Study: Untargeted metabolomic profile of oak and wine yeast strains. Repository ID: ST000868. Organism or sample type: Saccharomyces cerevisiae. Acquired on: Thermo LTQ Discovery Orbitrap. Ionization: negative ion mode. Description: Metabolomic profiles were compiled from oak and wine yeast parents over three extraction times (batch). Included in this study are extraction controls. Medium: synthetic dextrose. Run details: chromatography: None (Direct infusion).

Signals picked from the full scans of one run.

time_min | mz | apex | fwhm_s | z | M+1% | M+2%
0.26 | 180.060 | 3.6e4 | 12 | - | - | -
0.26 | 337.054 | 3.2e4 | 4 | - | - | -
0.26 | 89.025 | 3.6e5 | 7 | - | - | -
0.26 | 359.119 | 3.0e5 | 8 | 1 | 14 | -
0.26 | 325.125 | 1.1e5 | 6 | - | - | -
0.26 | 654.880 | 1.1e5 | 5 | - | - | -
0.26 | 163.766 | 1.1e5 | 4 | - | - | -
0.26 | 174.089 | 1.1e5 | 15 | - | - | -
0.26 | 72.805 | 4.8e4 | 11 | - | - | -
0.26 | 485.892 | 4.3e4 | 7 | - | - | -
0.26 | 334.925 | 3.1e4 | 7 | - | - | -
0.26 | 75.009 | 3.0e4 | 5 | - | - | -
0.26 | 224.957 | 3.0e4 | 6 | - | - | -
0.27 | 655.349 | 2.3e5 | 3 | 3 | 118 | -
0.27 | 655.850 | 1.8e5 | 4 | - | - | -
0.27 | 156.991 | 1.1e5 | 10 | - | - | -
0.27 | 163.914 | 8.0e4 | 7 | - | - | -
0.27 | 72.851 | 6.7e4 | 5 | - | - | -
0.27 | 163.955 | 4.8e4 | 5 | - | - | -
0.27 | 293.179 | 4.0e4 | 12 | - | - | -
0.27 | 532.997 | 3.6e4 | 5 | - | - | -
0.28 | 655.746 | 3.1e5 | 5 | - | - | -
0.28 | 163.924 | 7.2e4 | 7 | - | - | -
0.28 | 270.849 | 4.3e4 | 12 | - | - | -
0.29 | 655.734 | 2.7e5 | 5 | - | - | -
0.29 | 326.568 | 1.9e5 | 3 | - | - | -
0.29 | 655.992 | 8.7e4 | 3 | - | - | -
0.29 | 217.012 | 8.5e4 | 11 | - | - | -
0.29 | 163.945 | 7.2e4 | 4 | - | - | -
0.29 | 190.882 | 4.7e4 | 11 | - | - | -
0.29 | 127.052 | 3.1e4 | 3 | - | - | -
0.30 | 655.575 | 3.0e5 | 5 | - | - | -
0.30 | 163.919 | 8.5e4 | 3 | - | - | -
0.30 | 72.839 | 6.0e4 | 6 | - | - | -
0.30 | 376.945 | 5.6e4 | 11 | - | - | -
0.30 | 234.872 | 4.7e4 | 6 | - | - | -
0.30 | 81.644 | 3.0e4 | 7 | - | - | -
0.30 | 72.877 | 2.5e4 | 3 | - | - | -
0.30 | 375.011 | 2.5e4 | 3 | - | - | -
0.30 | 655.460 | 6.2e5 | 4 | - | - | -
